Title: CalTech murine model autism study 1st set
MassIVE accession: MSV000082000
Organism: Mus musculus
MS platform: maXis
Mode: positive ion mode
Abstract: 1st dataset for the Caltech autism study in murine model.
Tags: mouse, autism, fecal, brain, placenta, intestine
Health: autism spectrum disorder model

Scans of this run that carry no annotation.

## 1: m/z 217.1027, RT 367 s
116.9826 ... 15 | 131.9738 ... 9 | 135.9301 ... 10 | 140.0011 ... 7 | 141.0021 ... 9 | 152.9346 ... 9 | 157.0057 ... 12 | 167.0211 ... 7
177.0132 ... 10 | 192.9439 ... 8 | 195.0021 ... 16 | 205.0335 ... 9 | 206.0675 ... 13 | 217.1041 ... 100

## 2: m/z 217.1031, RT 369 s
92.8995 ... 7 | 98.9667 ... 9 | 125.0973 ... 12 | 132.9695 ... 11 | 140.9977 ... 9 | 143.0881 ... 11 | 152.9802 ... 10 | 158.0129 ... 9
174.8940 ... 11 | 175.9008 ... 10 | 186.1002 ... 15 | 189.0793 ... 10 | 191.0192 ... 10 | 217.1021 ... 100

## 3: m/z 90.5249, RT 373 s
77.9985 ... 40 | 79.0141 ... 6 | 82.9989 ... 10 | 87.0029 ... 100 | 87.0960 ... 5 | 88.0081 ... 15 | 88.0230 ... 9

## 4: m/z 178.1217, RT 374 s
80.9456 ... 7 | 85.0266 ... 12 | 91.0522 ... 9 | 97.9903 ... 15 | 114.9562 ... 10 | 119.0434 ... 11 | 131.0821 ... 9 | 131.9757 ... 8
137.0200 ... 14 | 146.0682 ... 15 | 156.0371 ... 11 | 159.0173 ... 8 | 163.0760 ... 12 | 178.1241 ... 100

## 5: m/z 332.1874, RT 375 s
130.0489 ... 12 | 154.1178 ... 11 | 172.1359 ... 17 | 212.1089 ... 48 | 228.1989 ... 21 | 230.1177 ... 27 | 240.1940 ... 11 | 258.1201 ... 12
259.0977 ... 14 | 292.7502 ... 12 | 295.2338 ... 11 | 302.2768 ... 12 | 315.1647 ... 14 | 332.1862 ... 100

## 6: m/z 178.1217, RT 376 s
104.0509 ... 10 | 119.0506 ... 14 | 120.0496 ... 8 | 123.0659 ... 10 | 127.0458 ... 4 | 131.0004 ... 3 | 135.9225 ... 6 | 136.0749 ... 5
136.9245 ... 7 | 141.9607 ... 8 | 153.9363 ... 8 | 172.9365 ... 6 | 178.1234 ... 100

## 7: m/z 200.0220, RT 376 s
98.9752 ... 30 | 116.9681 ... 13 | 125.0574 ... 31 | 128.9816 ... 19 | 158.0079 ... 12 | 158.9473 ... 15 | 159.0089 ... 25 | 163.1461 ... 12
163.9920 ... 12 | 175.9904 ... 19 | 176.0281 ... 12 | 177.0145 ... 16 | 181.1231 ... 100 | 196.9914 ... 13

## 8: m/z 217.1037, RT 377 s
84.9567 ... 68 | 131.9275 ... 35 | 134.9632 ... 81 | 150.0427 ... 100 | 151.0351 ... 95 | 155.9681 ... 78 | 158.0132 ... 78 | 158.9934 ... 65
174.9500 ... 84 | 174.9950 ... 62 | 177.9750 ... 54 | 191.9709 ... 57 | 196.1104 ... 57 | 204.9823 ... 62

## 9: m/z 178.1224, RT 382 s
97.9892 ... 11 | 121.0944 ... 8 | 128.0363 ... 16 | 138.0917 ... 8 | 140.9951 ... 13 | 142.9959 ... 7 | 143.9599 ... 4 | 148.0708 ... 13
149.0011 ... 7 | 159.0076 ... 8 | 178.1233 ... 100

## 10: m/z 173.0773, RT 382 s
86.9998 ... 7 | 92.9047 ... 12 | 131.9284 ... 13 | 132.0979 ... 9 | 133.9318 ... 7 | 142.9514 ... 12 | 149.9384 ... 24 | 150.0579 ... 7
154.9635 ... 11 | 155.0721 ... 12 | 155.9734 ... 9 | 160.0569 ... 11 | 161.0735 ... 11 | 173.0766 ... 100

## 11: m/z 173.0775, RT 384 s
84.9581 ... 8 | 87.9619 ... 9 | 113.0095 ... 10 | 115.9574 ... 6 | 116.9320 ... 9 | 125.9577 ... 8 | 130.0066 ... 7 | 130.0585 ... 14
131.0085 ... 7 | 131.9990 ... 9 | 137.9624 ... 8 | 150.0128 ... 11 | 151.0070 ... 6 | 173.0763 ... 100

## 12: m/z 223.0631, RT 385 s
83.0862 ... 9 | 111.0893 ... 12 | 125.1338 ... 10 | 127.0787 ... 11 | 149.0216 ... 9 | 158.0101 ... 11 | 167.0747 ... 10 | 190.9982 ... 27
196.0418 ... 9 | 207.0314 ... 61 | 209.0094 ... 42 | 209.9963 ... 24 | 213.0561 ... 9 | 223.0635 ... 100

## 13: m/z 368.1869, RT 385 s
86.0042 ... 9 | 105.0448 ... 8 | 121.0644 ... 8 | 132.0115 ... 15 | 144.0855 ... 8 | 154.0683 ... 8 | 228.1000 ... 9 | 246.1207 ... 9
262.1602 ... 8 | 267.1533 ... 12 | 324.1666 ... 8 | 326.7164 ... 8 | 345.1006 ... 8 | 368.1902 ... 100

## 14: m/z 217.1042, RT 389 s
98.9731 ... 12 | 132.1025 ... 12 | 132.9572 ... 14 | 139.0033 ... 14 | 143.9567 ... 14 | 155.9699 ... 24 | 173.9791 ... 13 | 174.1055 ... 19
178.0164 ... 16 | 182.0085 ... 24 | 194.9767 ... 12 | 204.0738 ... 21 | 206.1495 ... 20 | 217.1036 ... 100

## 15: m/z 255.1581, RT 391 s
109.0988 ... 10 | 130.0859 ... 10 | 149.1293 ... 21 | 173.9635 ... 14 | 190.0925 ... 12 | 195.1378 ... 86 | 197.1419 ... 11 | 208.0944 ... 14
214.9945 ... 17 | 223.0864 ... 11 | 228.9885 ... 16 | 244.0583 ... 13 | 253.1037 ... 11 | 255.1590 ... 100

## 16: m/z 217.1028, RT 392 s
82.9483 ... 13 | 98.9745 ... 14 | 134.0327 ... 12 | 140.0067 ... 12 | 151.9390 ... 11 | 153.9779 ... 13 | 155.9743 ... 14 | 174.9820 ... 31
176.9716 ... 14 | 181.1205 ... 12 | 193.1596 ... 11 | 195.0505 ... 14 | 212.0188 ... 12 | 217.1028 ... 100

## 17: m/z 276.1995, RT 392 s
129.0888 ... 8 | 167.0991 ... 13 | 178.0543 ... 9 | 179.0899 ... 9 | 181.1564 ... 16 | 199.1672 ... 8 | 201.0211 ... 10 | 233.0838 ... 9
236.9322 ... 12 | 258.1006 ... 10 | 259.1685 ... 100 | 260.1778 ... 9 | 266.0451 ... 11 | 274.2675 ... 11

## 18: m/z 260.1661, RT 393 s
81.0685 ... 14 | 95.0861 ... 12 | 101.0272 ... 15 | 109.0969 ... 12 | 115.0529 ... 9 | 123.1199 ... 14 | 156.1715 ... 17 | 158.9963 ... 9
165.0200 ... 10 | 171.1021 ... 12 | 219.0110 ... 11 | 228.9967 ... 10 | 243.1309 ... 17 | 260.1663 ... 100

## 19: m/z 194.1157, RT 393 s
89.0549 ... 8 | 90.9641 ... 7 | 98.9743 ... 8 | 109.9597 ... 8 | 111.9342 ... 8 | 133.0869 ... 9 | 135.0441 ... 32 | 136.0808 ... 7
157.0980 ... 8 | 174.0215 ... 10 | 177.1075 ... 8 | 180.9102 ... 9 | 185.0197 ... 8 | 194.1183 ... 100

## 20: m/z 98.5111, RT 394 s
87.0036 ... 100 | 92.5281 ... 21 | 96.0098 ... 54 | 98.5146 ... 79

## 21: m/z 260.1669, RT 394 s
80.9468 ... 9 | 89.0213 ... 13 | 116.9815 ... 11 | 134.9949 ... 11 | 155.1167 ... 8 | 156.1580 ... 21 | 159.0023 ... 10 | 164.1102 ... 10
199.1648 ... 9 | 214.1558 ... 15 | 223.1054 ... 10 | 238.9672 ... 15 | 243.1440 ... 26 | 260.1679 ... 100

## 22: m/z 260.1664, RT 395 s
109.0268 ... 12 | 140.9157 ... 15 | 156.1709 ... 11 | 157.1738 ... 14 | 158.0126 ... 11 | 177.0025 ... 12 | 200.0298 ... 12 | 201.0229 ... 19
214.1654 ... 26 | 218.8637 ... 13 | 218.9399 ... 12 | 229.9280 ... 12 | 243.1368 ... 23 | 260.1686 ... 100

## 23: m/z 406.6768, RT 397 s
170.0750 ... 7 | 185.0968 ... 41 | 211.0806 ... 21 | 227.1172 ... 8 | 229.0866 ... 36 | 230.0904 ... 14 | 283.1132 ... 11 | 285.1227 ... 17
286.1271 ... 9 | 287.1345 ... 28 | 299.1393 ... 100 | 300.1412 ... 9 | 403.8413 ... 8 | 406.6739 ... 8

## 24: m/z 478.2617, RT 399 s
129.0294 ... 11 | 132.0076 ... 12 | 136.9225 ... 11 | 155.0855 ... 12 | 165.0896 ... 11 | 173.0898 ... 11 | 189.1237 ... 11 | 260.1075 ... 11
335.0138 ... 11 | 335.2384 ... 22 | 353.2527 ... 20 | 391.9945 ... 13 | 460.2562 ... 17 | 478.2658 ... 100

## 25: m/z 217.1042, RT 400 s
88.9489 ... 6 | 140.9955 ... 5 | 157.0776 ... 8 | 176.9714 ... 7 | 177.0029 ... 8 | 193.9959 ... 6 | 194.9823 ... 9 | 201.0391 ... 7
203.1833 ... 10 | 203.9930 ... 9 | 217.1019 ... 100

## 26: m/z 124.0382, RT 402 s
90.9473 ... 2 | 99.0155 ... 3 | 113.9656 ... 4 | 122.0247 ... 2 | 124.0386 ... 100

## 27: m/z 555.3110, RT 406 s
85.0267 ... 4 | 119.0845 ... 3 | 131.0831 ... 3 | 134.1084 ... 3 | 144.1017 ... 5 | 184.0764 ... 6 | 203.1753 ... 4 | 231.1710 ... 10
243.1423 ... 5 | 333.2039 ... 8 | 534.3304 ... 4 | 537.2952 ... 4 | 551.9444 ... 4 | 555.3086 ... 100

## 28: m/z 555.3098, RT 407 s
85.0271 ... 7 | 121.1002 ... 6 | 130.0830 ... 7 | 147.0785 ... 7 | 164.0341 ... 10 | 243.1416 ... 6 | 274.1100 ... 8 | 333.2054 ... 11
369.8756 ... 6 | 426.2976 ... 6 | 473.3164 ... 9 | 532.0051 ... 11 | 534.3326 ... 6 | 555.3103 ... 100

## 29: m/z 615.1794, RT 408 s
104.0518 ... 4 | 185.1586 ... 3 | 203.1895 ... 3 | 215.0575 ... 4 | 215.1396 ... 3 | 482.1295 ... 4 | 497.1145 ... 3 | 497.1543 ... 13
498.1582 ... 12 | 556.1660 ... 19 | 557.1697 ... 14 | 613.2055 ... 7 | 613.2599 ... 4 | 615.1810 ... 100

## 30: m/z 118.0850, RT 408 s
115.3145 ... 20 | 118.0849 ... 100

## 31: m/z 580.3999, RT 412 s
86.0941 ... 39 | 122.0233 ... 25 | 189.1593 ... 24 | 191.1764 ... 48 | 201.1621 ... 44 | 202.0911 ... 29 | 215.1781 ... 23 | 406.3477 ... 32
531.5099 ... 28 | 545.3793 ... 27 | 546.3829 ... 23 | 562.3959 ... 43 | 564.3926 ... 36 | 580.3992 ... 100

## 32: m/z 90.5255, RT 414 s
77.9981 ... 40 | 79.0211 ... 11 | 87.0035 ... 100 | 87.0582 ... 9 | 88.0051 ... 10

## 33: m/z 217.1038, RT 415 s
98.9782 ... 12 | 116.9757 ... 4 | 140.9824 ... 4 | 145.0384 ... 6 | 151.9370 ... 9 | 152.9706 ... 6 | 154.0476 ... 7 | 174.9630 ... 4
175.0124 ... 9 | 191.9835 ... 6 | 194.9870 ... 8 | 195.0184 ... 7 | 206.9849 ... 7 | 217.1031 ... 100

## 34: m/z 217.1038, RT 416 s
133.9232 ... 12 | 133.9423 ... 8 | 134.8842 ... 8 | 139.9847 ... 11 | 140.0065 ... 8 | 149.0008 ... 7 | 152.9722 ... 7 | 157.0073 ... 9
161.0254 ... 15 | 175.9911 ... 7 | 195.0740 ... 11 | 195.9862 ... 8 | 204.1167 ... 11 | 217.1037 ... 100

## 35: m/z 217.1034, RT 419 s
98.9774 ... 9 | 121.0400 ... 9 | 134.8873 ... 8 | 135.9263 ... 9 | 140.0419 ... 11 | 140.9949 ... 8 | 148.0811 ... 14 | 155.9749 ... 8
160.9951 ... 8 | 170.9907 ... 9 | 174.9876 ... 9 | 175.9679 ... 11 | 195.0798 ... 12 | 217.1036 ... 100

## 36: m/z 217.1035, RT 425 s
131.0402 ... 10 | 133.9346 ... 8 | 151.9768 ... 11 | 174.9789 ... 9 | 175.9912 ... 10 | 176.9514 ... 9 | 184.0962 ... 9 | 185.0824 ... 11
190.1518 ... 10 | 192.9863 ... 10 | 202.0290 ... 10 | 207.1304 ... 9 | 210.9890 ... 10 | 217.1045 ... 100

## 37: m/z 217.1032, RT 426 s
132.9346 ... 7 | 135.9219 ... 9 | 143.9325 ... 8 | 174.9543 ... 4 | 175.9880 ... 7 | 177.0410 ... 4 | 178.0743 ... 7 | 182.9869 ... 9
184.1054 ... 7 | 189.1200 ... 6 | 194.8318 ... 6 | 199.1724 ... 8 | 205.0889 ... 6 | 217.1036 ... 100

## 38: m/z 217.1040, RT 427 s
98.9729 ... 15 | 124.9941 ... 8 | 134.9610 ... 7 | 136.9170 ... 5 | 140.9951 ... 9 | 171.1630 ... 5 | 174.9544 ... 9 | 176.0273 ... 9
194.9845 ... 9 | 197.0179 ... 8 | 205.0901 ... 8 | 206.0640 ... 11 | 209.0041 ... 11 | 217.1035 ... 100

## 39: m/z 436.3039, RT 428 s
85.0259 ... 12 | 95.0415 ... 10 | 109.0995 ... 8 | 155.0808 ... 11 | 241.9724 ... 9 | 266.8952 ... 9 | 283.1380 ... 9 | 306.9918 ... 10
332.9285 ... 11 | 368.0197 ... 9 | 390.3141 ... 9 | 418.2869 ... 12 | 434.2820 ... 12 | 436.3061 ... 100

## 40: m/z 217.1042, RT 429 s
95.0160 ... 12 | 130.9899 ... 8 | 133.9269 ... 5 | 150.9747 ... 8 | 172.9409 ... 6 | 173.9832 ... 9 | 174.9568 ... 11 | 176.9469 ... 8
176.9868 ... 6 | 178.0676 ... 11 | 182.1556 ... 8 | 190.9768 ... 6 | 217.1005 ... 100

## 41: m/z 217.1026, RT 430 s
130.9951 ... 10 | 133.9307 ... 10 | 135.9163 ... 9 | 151.9384 ... 10 | 153.9213 ... 9 | 157.9855 ... 12 | 164.9732 ... 9 | 173.9599 ... 14
174.9333 ... 9 | 176.0285 ... 10 | 177.0891 ... 15 | 186.0855 ... 16 | 201.1073 ... 11 | 217.1040 ... 100

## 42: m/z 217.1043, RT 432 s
98.9878 ... 10 | 105.0353 ... 7 | 117.0686 ... 7 | 126.9576 ... 9 | 133.9253 ... 11 | 133.9712 ... 11 | 134.8876 ... 8 | 135.9269 ... 13
140.9974 ... 9 | 153.9379 ... 8 | 176.0052 ... 8 | 176.9782 ... 10 | 211.9979 ... 7 | 217.1045 ... 100

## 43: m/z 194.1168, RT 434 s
92.0558 ... 9 | 99.9863 ... 8 | 107.0478 ... 7 | 133.1027 ... 7 | 135.0414 ... 29 | 138.9775 ... 9 | 139.0138 ... 4 | 152.9584 ... 8
154.9736 ... 8 | 188.9682 ... 7 | 194.1189 ... 100

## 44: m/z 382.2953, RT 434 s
85.0280 ... 10 | 135.1170 ... 7 | 184.0748 ... 4 | 188.8884 ... 5 | 238.0795 ... 4 | 254.7685 ... 5 | 275.1199 ... 5 | 284.1410 ... 7
325.0941 ... 5 | 330.7026 ... 5 | 366.1692 ... 6 | 380.2277 ... 4 | 380.7351 ... 5 | 382.2937 ... 100

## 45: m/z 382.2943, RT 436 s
84.0438 ... 9 | 85.0261 ... 10 | 95.0841 ... 12 | 99.0804 ... 9 | 182.0976 ... 10 | 203.1792 ... 13 | 214.7971 ... 10 | 231.1356 ... 10
307.0961 ... 12 | 343.9963 ... 14 | 345.9919 ... 12 | 359.1228 ... 11 | 380.2340 ... 12 | 382.2970 ... 100

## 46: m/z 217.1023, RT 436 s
129.9696 ... 64 | 149.0200 ... 87 | 159.0082 ... 85 | 175.9550 ... 51 | 175.9885 ... 45 | 178.0315 ... 42 | 181.0271 ... 42 | 183.0663 ... 49
183.1332 ... 72 | 188.1078 ... 55 | 192.0709 ... 57 | 194.1112 ... 100 | 198.1500 ... 53 | 208.0000 ... 57

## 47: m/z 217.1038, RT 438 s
98.9700 ... 10 | 117.0759 ... 13 | 133.9641 ... 9 | 138.0472 ... 10 | 156.0911 ... 8 | 160.0397 ... 9 | 162.0404 ... 12 | 169.0684 ... 14
176.9915 ... 9 | 184.9383 ... 9 | 185.9681 ... 12 | 200.0166 ... 15 | 204.0916 ... 17 | 217.1011 ... 100

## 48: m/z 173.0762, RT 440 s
82.0625 ... 7 | 131.0204 ... 10 | 131.9290 ... 33 | 132.8921 ... 11 | 133.0330 ... 13 | 138.9680 ... 8 | 149.9114 ... 9 | 149.9403 ... 11
154.9872 ... 10 | 159.0462 ... 12 | 159.9689 ... 6 | 167.9864 ... 7 | 169.9910 ... 8 | 173.0778 ... 100

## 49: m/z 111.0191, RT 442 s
77.9999 ... 16 | 78.9977 ... 18 | 82.9953 ... 24 | 83.9961 ... 19 | 87.0034 ... 69 | 88.0029 ... 100 | 97.0084 ... 13 | 97.9987 ... 9
98.9910 ... 13 | 99.0295 ... 11 | 101.0098 ... 16 | 109.0183 ... 38

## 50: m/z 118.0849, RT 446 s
78.0271 ... 12 | 118.0844 ... 100

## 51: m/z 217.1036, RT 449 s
114.9994 ... 6 | 115.9574 ... 8 | 135.9240 ... 7 | 140.9944 ... 5 | 141.0078 ... 6 | 162.0476 ... 7 | 171.0994 ... 8 | 174.9557 ... 19
175.0097 ... 7 | 176.0264 ... 5 | 176.9766 ... 11 | 193.1027 ... 7 | 202.0133 ... 6 | 217.1035 ... 100

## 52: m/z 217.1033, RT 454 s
97.9744 ... 8 | 98.9882 ... 6 | 116.9849 ... 7 | 133.9274 ... 12 | 135.9221 ... 6 | 138.9988 ... 10 | 147.0021 ... 7 | 151.9135 ... 6
151.9411 ... 21 | 151.9872 ... 8 | 174.9553 ... 6 | 193.0205 ... 6 | 214.8740 ... 6 | 217.1036 ... 100

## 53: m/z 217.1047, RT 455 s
98.9860 ... 8 | 139.9995 ... 8 | 141.0015 ... 14 | 151.9348 ... 11 | 158.0175 ... 14 | 160.0295 ... 9 | 176.9785 ... 14 | 180.0937 ... 12
184.0344 ... 9 | 185.1011 ... 12 | 195.0439 ... 10 | 196.9693 ... 12 | 209.0304 ... 9 | 217.1043 ... 100

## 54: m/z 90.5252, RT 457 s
77.9982 ... 9 | 79.0150 ... 14 | 82.9945 ... 11 | 86.9671 ... 15 | 87.0033 ... 100 | 88.0034 ... 25 | 88.0243 ... 23

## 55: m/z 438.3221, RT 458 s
75.0261 ... 7 | 86.0987 ... 6 | 172.9696 ... 9 | 210.1542 ... 6 | 217.1873 ... 6 | 235.1072 ... 7 | 330.1331 ... 12 | 349.6913 ... 6
409.2333 ... 7 | 414.9911 ... 7 | 418.1593 ... 7 | 433.8516 ... 6 | 436.3040 ... 9 | 438.3187 ... 100

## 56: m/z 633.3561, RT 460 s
84.0466 ... 10 | 85.0255 ... 12 | 161.0055 ... 12 | 184.0654 ... 10 | 193.1203 ... 10 | 225.1664 ... 10 | 261.0431 ... 11 | 294.0729 ... 11
507.2979 ... 10 | 508.0674 ... 13 | 545.2589 ... 10 | 615.0323 ... 11 | 626.7936 ... 12 | 633.3580 ... 100

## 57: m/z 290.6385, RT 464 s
92.0553 ... 65 | 115.0899 ... 47 | 135.0754 ... 48 | 145.0156 ... 55 | 163.0122 ... 53 | 180.0316 ... 48 | 184.0727 ... 71 | 189.1021 ... 63
203.0609 ... 52 | 223.0492 ... 48 | 233.8768 ... 52 | 240.0912 ... 100 | 286.0179 ... 56 | 289.1212 ... 73

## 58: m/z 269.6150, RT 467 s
118.9184 ... 29 | 136.9301 ... 100 | 154.9413 ... 54 | 170.0414 ... 20 | 174.9476 ... 17 | 178.0610 ... 16 | 186.1205 ... 16 | 192.9555 ... 51
210.9702 ... 19 | 227.0820 ... 57 | 228.9754 ... 25 | 236.0889 ... 52 | 240.0941 ... 21 | 244.1185 ... 16

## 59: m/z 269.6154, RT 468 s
118.9185 ... 40 | 132.9527 ... 12 | 136.9275 ... 100 | 147.0425 ... 18 | 156.9730 ... 14 | 170.0749 ... 11 | 172.9538 ... 17 | 176.9632 ... 12
181.9036 ... 17 | 192.9582 ... 16 | 210.9654 ... 21 | 230.9975 ... 16 | 236.0885 ... 23 | 239.0877 ... 13

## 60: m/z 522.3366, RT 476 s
95.0848 ... 17 | 109.0991 ... 9 | 130.0485 ... 38 | 147.0778 ... 7 | 163.1512 ... 19 | 184.0731 ... 20 | 188.0452 ... 8 | 216.0342 ... 37
233.0578 ... 30 | 250.0826 ... 74 | 383.2578 ... 13 | 519.2440 ... 13 | 519.3224 ... 10 | 522.3359 ... 100

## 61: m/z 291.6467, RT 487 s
83.0853 ... 47 | 88.0393 ... 100 | 107.0530 ... 36 | 127.0399 ... 54 | 180.0994 ... 40 | 181.0242 ... 35 | 184.0730 ... 71 | 198.0100 ... 40
217.9191 ... 35 | 240.0819 ... 45 | 241.9662 ... 42 | 249.1485 ... 91 | 250.1522 ... 41 | 263.2350 ... 36

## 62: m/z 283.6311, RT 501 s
92.0577 ... 16 | 118.9197 ... 26 | 120.9065 ... 10 | 122.9151 ... 10 | 136.9308 ... 100 | 154.9416 ... 52 | 157.9748 ... 11 | 179.0879 ... 11
192.9556 ... 21 | 210.9710 ... 28 | 228.9806 ... 16 | 240.0968 ... 11 | 243.1335 ... 14 | 255.1152 ... 16

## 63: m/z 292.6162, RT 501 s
88.0394 ... 100 | 118.9148 ... 59 | 121.0986 ... 39 | 124.9989 ... 74 | 162.9460 ... 60 | 184.0682 ... 49 | 196.0151 ... 43 | 203.1689 ... 42
210.9642 ... 68 | 240.1050 ... 63 | 245.1094 ... 43 | 249.1355 ... 38 | 269.9705 ... 52 | 290.8551 ... 42

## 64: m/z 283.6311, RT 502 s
91.0534 ... 33 | 118.9228 ... 21 | 136.9301 ... 100 | 154.9424 ... 50 | 172.9231 ... 16 | 172.9519 ... 23 | 174.0756 ... 20 | 192.9603 ... 18
196.0559 ... 23 | 210.9666 ... 49 | 228.9748 ... 18 | 231.1202 ... 17 | 243.1339 ... 18 | 259.8906 ... 18

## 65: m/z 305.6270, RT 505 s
79.0540 ... 36 | 118.9185 ... 35 | 136.9315 ... 79 | 145.0692 ... 29 | 154.9381 ... 45 | 184.0724 ... 100 | 210.9738 ... 61 | 228.9719 ... 29
236.0613 ... 29 | 239.2369 ... 34 | 240.0998 ... 41 | 253.1066 ... 48 | 270.9525 ... 32 | 279.9008 ... 34

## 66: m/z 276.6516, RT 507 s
81.0674 ... 22 | 85.0980 ... 21 | 95.0793 ... 29 | 184.0718 ... 100 | 192.9653 ... 25 | 194.9094 ... 29 | 237.9891 ... 20 | 239.9855 ... 26
252.9263 ... 26 | 252.9630 ... 23 | 256.0028 ... 27 | 267.3327 ... 26 | 268.1472 ... 27 | 272.1678 ... 31

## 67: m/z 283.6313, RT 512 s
118.9201 ... 60 | 124.9862 ... 25 | 133.0208 ... 25 | 136.9297 ... 100 | 160.0287 ... 31 | 177.0527 ... 29 | 179.9738 ... 36 | 210.9681 ... 80
228.9767 ... 50 | 233.9027 ... 38 | 242.2877 ... 35 | 246.9802 ... 32 | 267.2285 ... 30 | 278.9514 ... 24

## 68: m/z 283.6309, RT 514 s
96.0820 ... 46 | 97.0339 ... 38 | 134.0609 ... 46 | 136.9305 ... 100 | 154.9382 ... 39 | 155.0871 ... 39 | 159.0525 ... 45 | 174.9472 ... 34
200.8470 ... 46 | 210.9690 ... 45 | 232.9304 ... 58 | 237.0534 ... 48 | 238.2532 ... 35 | 243.2938 ... 83

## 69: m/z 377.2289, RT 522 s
86.0946 ... 12 | 125.0006 ... 7 | 129.0467 ... 6 | 135.0008 ... 6 | 136.0626 ... 6 | 184.0727 ... 86 | 198.1508 ... 10 | 310.3217 ... 6
313.9291 ... 7 | 314.8271 ... 6 | 333.1573 ... 6 | 368.7121 ... 6 | 375.2233 ... 6 | 377.2270 ... 100

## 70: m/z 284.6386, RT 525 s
76.0374 ... 36 | 85.1020 ... 75 | 95.0841 ... 62 | 118.9194 ... 62 | 136.9292 ... 100 | 154.8540 ... 52 | 154.9446 ... 41 | 192.9549 ... 81
211.2057 ... 40 | 228.9850 ... 44 | 243.8916 ... 40 | 268.1086 ... 37 | 276.1392 ... 49 | 278.1255 ... 41

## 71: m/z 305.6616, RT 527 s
88.0402 ... 62 | 95.0857 ... 42 | 104.1008 ... 43 | 106.0477 ... 46 | 121.0987 ... 65 | 136.9306 ... 91 | 154.9437 ... 44 | 162.9464 ... 54
184.0752 ... 100 | 192.9873 ... 31 | 240.0925 ... 35 | 281.1335 ... 54 | 284.1480 ... 31 | 297.1596 ... 31

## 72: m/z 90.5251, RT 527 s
77.9981 ... 38 | 78.9982 ... 10 | 83.9937 ... 22 | 87.0045 ... 100 | 88.0011 ... 76

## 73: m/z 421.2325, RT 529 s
85.0261 ... 16 | 144.0991 ... 10 | 146.9783 ... 10 | 184.0732 ... 19 | 263.2343 ... 11 | 282.7935 ... 7 | 320.7501 ... 9 | 335.2405 ... 8
365.2683 ... 15 | 370.2585 ... 7 | 394.1448 ... 7 | 419.1833 ... 26 | 419.2381 ... 11 | 421.2315 ... 100

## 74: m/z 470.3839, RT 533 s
85.0257 ... 12 | 85.0982 ... 2 | 106.0500 ... 2 | 144.1029 ... 3 | 145.0494 ... 8 | 149.1334 ... 2 | 151.1087 ... 2 | 184.0736 ... 2
386.2854 ... 3 | 413.2267 ... 3 | 468.2383 ... 3 | 468.3054 ... 3 | 468.5043 ... 3 | 470.3829 ... 100

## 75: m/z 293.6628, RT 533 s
86.0981 ... 52 | 88.0379 ... 83 | 104.1100 ... 50 | 112.9881 ... 48 | 118.9143 ... 71 | 121.0200 ... 55 | 125.0012 ... 100 | 162.9457 ... 83
184.0691 ... 83 | 200.9854 ... 64 | 206.9082 ... 64 | 227.9414 ... 52 | 252.9788 ... 60 | 285.1550 ... 83

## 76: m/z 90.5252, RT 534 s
77.9987 ... 11 | 78.9986 ... 33 | 87.0040 ... 100 | 88.0038 ... 21

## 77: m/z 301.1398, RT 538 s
133.1007 ... 9 | 135.1154 ... 9 | 152.0550 ... 11 | 171.0672 ... 11 | 192.9582 ... 14 | 210.9686 ... 9 | 234.9255 ... 15 | 249.8708 ... 10
260.9162 ... 11 | 263.2279 ... 10 | 264.9564 ... 9 | 272.2208 ... 12 | 282.2782 ... 9 | 301.1425 ... 100

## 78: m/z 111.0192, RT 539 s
77.9978 ... 47 | 78.9983 ... 33 | 82.9961 ... 9 | 83.9936 ... 10 | 87.0028 ... 44 | 88.0032 ... 100 | 89.0007 ... 10 | 96.0087 ... 15
97.0078 ... 54 | 98.9888 ... 10 | 99.0112 ... 13 | 100.0109 ... 24 | 108.0145 ... 9 | 109.0161 ... 42

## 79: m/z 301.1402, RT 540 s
83.0825 ... 6 | 136.9301 ... 9 | 154.9358 ... 9 | 177.1117 ... 5 | 207.0853 ... 7 | 217.8832 ... 6 | 227.9894 ... 7 | 246.8693 ... 5
259.1748 ... 6 | 269.0633 ... 5 | 281.1521 ... 10 | 297.0623 ... 8 | 299.2736 ... 6 | 301.1360 ... 100

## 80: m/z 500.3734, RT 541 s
79.0561 ... 7 | 85.0259 ... 8 | 121.1014 ... 6 | 137.0034 ... 6 | 162.1054 ... 9 | 180.0479 ... 7 | 184.0720 ... 11 | 270.9980 ... 7
341.2976 ... 13 | 419.8562 ... 9 | 461.2829 ... 6 | 481.3774 ... 9 | 498.4037 ... 8 | 500.3772 ... 100

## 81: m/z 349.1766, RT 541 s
140.1780 ... 15 | 147.1227 ... 12 | 161.1332 ... 9 | 217.1347 ... 14 | 220.0255 ... 11 | 231.1365 ... 11 | 236.9318 ... 9 | 237.0953 ... 11
255.8354 ... 11 | 309.6732 ... 11 | 312.7642 ... 8 | 325.9489 ... 8 | 327.8764 ... 8 | 349.1731 ... 100

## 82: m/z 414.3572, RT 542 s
85.0263 ... 13 | 123.1128 ... 6 | 136.9262 ... 4 | 137.1399 ... 4 | 184.0734 ... 7 | 199.0654 ... 4 | 345.1941 ... 5 | 355.2875 ... 6
371.1831 ... 5 | 391.7570 ... 20 | 394.7995 ... 4 | 402.2843 ... 5 | 412.7981 ... 5 | 414.3577 ... 100

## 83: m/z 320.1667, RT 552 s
104.1045 ... 28 | 162.9467 ... 26 | 169.1901 ... 19 | 180.9533 ... 26 | 184.0732 ... 62 | 210.9697 ... 35 | 213.1067 ... 26 | 224.1080 ... 27
259.1118 ... 20 | 291.1651 ... 29 | 299.6740 ... 100 | 300.1651 ... 34 | 307.1600 ... 21 | 308.6754 ... 20

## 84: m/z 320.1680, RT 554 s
104.1076 ... 35 | 136.9357 ... 23 | 157.9517 ... 13 | 162.9469 ... 34 | 184.0721 ... 15 | 240.1021 ... 51 | 258.0122 ... 24 | 282.1732 ... 13
284.0323 ... 14 | 286.0424 ... 14 | 291.1656 ... 100 | 305.1866 ... 13 | 305.2720 ... 15 | 311.1715 ... 13

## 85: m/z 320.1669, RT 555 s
112.9894 ... 55 | 125.1429 ... 61 | 180.9562 ... 70 | 184.0732 ... 100 | 234.8815 ... 52 | 240.1034 ... 48 | 258.8583 ... 48 | 275.8969 ... 44
291.1678 ... 46 | 296.0622 ... 55 | 300.1612 ... 45 | 307.1817 ... 65 | 308.6801 ... 58 | 314.1737 ... 49

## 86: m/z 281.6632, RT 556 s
95.0481 ... 40 | 97.0988 ... 41 | 156.8884 ... 50 | 158.0388 ... 40 | 162.9443 ... 40 | 180.9561 ... 46 | 184.0777 ... 59 | 192.9067 ... 59
196.0746 ... 38 | 233.9383 ... 100 | 239.8804 ... 38 | 241.8808 ... 51 | 244.0257 ... 37 | 269.0179 ... 37

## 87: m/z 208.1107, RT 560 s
84.9572 ... 8 | 95.0848 ... 16 | 112.9922 ... 13 | 124.9643 ... 6 | 130.9963 ... 37 | 149.0169 ... 11 | 149.0543 ... 8 | 150.0682 ... 7
159.1129 ... 10 | 162.0867 ... 7 | 167.0206 ... 6 | 171.0881 ... 6 | 189.0436 ... 9 | 208.1101 ... 100

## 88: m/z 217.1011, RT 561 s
133.0515 ... 10 | 133.0981 ... 21 | 133.9305 ... 12 | 135.0461 ... 14 | 135.1204 ... 11 | 143.0842 ... 8 | 152.9461 ... 11 | 159.0766 ... 9
164.9756 ... 16 | 184.0512 ... 9 | 193.7710 ... 14 | 196.1076 ... 17 | 208.0926 ... 11 | 217.1038 ... 100

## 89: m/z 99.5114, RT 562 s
87.0047 ... 62 | 88.0050 ... 100 | 95.9998 ... 18 | 97.0084 ... 61

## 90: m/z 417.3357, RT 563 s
128.1217 ... 11 | 137.1009 ... 14 | 145.1246 ... 10 | 155.9963 ... 10 | 184.0728 ... 12 | 189.1703 ... 12 | 210.1198 ... 14 | 329.0501 ... 10
334.8307 ... 17 | 343.1956 ... 11 | 374.7432 ... 10 | 399.2734 ... 15 | 415.3626 ... 16 | 417.3334 ... 100

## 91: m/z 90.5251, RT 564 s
77.9859 ... 13 | 77.9975 ... 13 | 78.9990 ... 34 | 79.0166 ... 30 | 82.9941 ... 12 | 83.9965 ... 6 | 87.0027 ... 100 | 88.0039 ... 39
